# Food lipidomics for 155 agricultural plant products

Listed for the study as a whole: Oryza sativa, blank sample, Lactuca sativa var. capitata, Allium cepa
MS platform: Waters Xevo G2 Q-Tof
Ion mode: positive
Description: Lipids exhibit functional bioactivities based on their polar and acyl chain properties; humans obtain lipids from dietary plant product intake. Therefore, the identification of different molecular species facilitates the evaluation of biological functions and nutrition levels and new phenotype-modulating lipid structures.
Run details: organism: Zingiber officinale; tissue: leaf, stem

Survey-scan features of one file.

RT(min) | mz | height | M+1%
3.20 | 135.118 | 4.6e2 | -
3.20 | 121.067 | 3.9e2 | -
3.20 | 810.592 | 3.5e2 | -
3.21 | 153.129 | 7.6e2 | -
3.21 | 614.480 | 7.3e2 | -
3.21 | 171.152 | 5.3e2 | -
3.21 | 431.303 | 1.6e3 | -
3.21 | 798.569 | 1.1e3 | -
3.21 | 497.419 | 7.0e2 | -
3.21 | 859.529 | 6.0e2 | -
3.21 | 171.136 | 3.8e2 | -
3.21 | 535.370 | 3.8e2 | -
3.21 | 203.180 | 3.4e2 | -
3.22 | 415.322 | 1.2e3 | -
3.22 | 279.160 | 9.3e2 | -
3.22 | 245.193 | 8.6e2 | -
3.22 | 549.396 | 5.7e2 | -
3.22 | 373.314 | 5.5e2 | -
3.22 | 373.306 | 1.3e3 | 17
3.22 | 409.780 | 9.1e2 | 75
3.22 | 583.406 | 8.3e2 | -
3.22 | 443.300 | 7.6e2 | -
3.22 | 872.522 | 4.7e2 | -
3.22 | 355.305 | 4.5e2 | -
3.22 | 825.588 | 3.3e2 | -
3.22 | 819.563 | 3.3e2 | -
3.22 | 595.477 | 3.2e2 | -
3.22 | 479.371 | 6.6e2 | -
3.22 | 849.587 | 5.8e2 | -
3.22 | 828.560 | 5.6e2 | -
3.22 | 171.149 | 5.6e2 | -
3.22 | 818.548 | 5.4e2 | -
3.22 | 842.540 | 4.5e2 | -
3.22 | 263.202 | 4.1e2 | -
3.22 | 861.489 | 3.9e2 | -
3.22 | 184.075 | 3.7e2 | -
3.22 | 971.586 | 3.6e2 | 96
3.22 | 884.590 | 3.5e2 | -
3.23 | 339.273 | 1.2e3 | -
3.23 | 401.784 | 1.0e3 | -
3.23 | 815.560 | 5.1e2 | -
3.23 | 967.629 | 4.0e2 | -
3.23 | 207.161 | 3.6e2 | -
3.24 | 791.546 | 1.3e3 | -
3.24 | 434.807 | 7.7e2 | 57
3.24 | 847.586 | 6.1e2 | -
3.24 | 424.788 | 4.2e2 | -
3.24 | 694.519 | 3.2e2 | 65
3.24 | 779.530 | 5.2e2 | -
3.25 | 371.316 | 6.4e2 | -
3.25 | 339.773 | 4.7e2 | -
3.25 | 402.280 | 4.5e2 | -
3.25 | 188.958 | 4.3e2 | -
3.25 | 301.220 | 4.1e2 | -
3.25 | 1147.831 | 1.1e3 | -
3.25 | 843.522 | 6.1e2 | -
3.25 | 385.379 | 5.7e2 | -
3.25 | 797.556 | 5.0e2 | -
3.25 | 443.813 | 4.1e2 | -
3.25 | 844.539 | 3.2e2 | -
3.26 | 601.401 | 1.2e3 | -
3.26 | 842.505 | 9.3e2 | -
3.26 | 1148.819 | 8.9e2 | -
3.26 | 1142.880 | 6.6e2 | 45
3.26 | 844.515 | 5.2e2 | 65
3.28 | 833.529 | 1.2e3 | -
3.28 | 181.122 | 8.9e2 | -
3.28 | 776.540 | 4.9e2 | -
3.28 | 209.087 | 3.2e2 | -
3.29 | 817.546 | 1.0e3 | -
3.29 | 433.800 | 4.7e2 | -
3.29 | 139.150 | 3.6e2 | -
3.29 | 852.610 | 1.3e3 | -
3.29 | 425.802 | 1.2e3 | -
3.29 | 587.422 | 5.7e2 | -
3.29 | 714.516 | 4.3e2 | 57
3.29 | 443.306 | 3.4e2 | -
3.30 | 774.560 | 1.4e3 | 73
3.30 | 255.212 | 1.0e3 | -
3.30 | 802.555 | 1.0e3 | -
3.30 | 312.328 | 7.1e2 | -
3.30 | 778.555 | 6.9e2 | 50
3.30 | 435.811 | 4.4e2 | -
3.30 | 636.443 | 4.2e2 | -
3.30 | 793.539 | 4.2e2 | -
3.30 | 631.482 | 3.9e2 | -
3.30 | 425.296 | 3.6e2 | -
3.30 | 807.516 | 3.4e2 | -
3.30 | 842.593 | 3.2e2 | -
3.30 | 600.422 | 1.1e3 | -
3.30 | 812.579 | 7.6e2 | 62
3.30 | 312.334 | 6.9e2 | -
3.30 | 720.485 | 4.8e2 | -
3.30 | 748.533 | 4.3e2 | -
3.30 | 606.476 | 4.0e2 | 49
3.30 | 1159.854 | 3.9e2 | -
3.31 | 830.592 | 7.4e2 | -
3.31 | 751.526 | 4.3e2 | -
3.31 | 1172.822 | 4.2e2 | -
3.31 | 777.552 | 1.0e3 | -
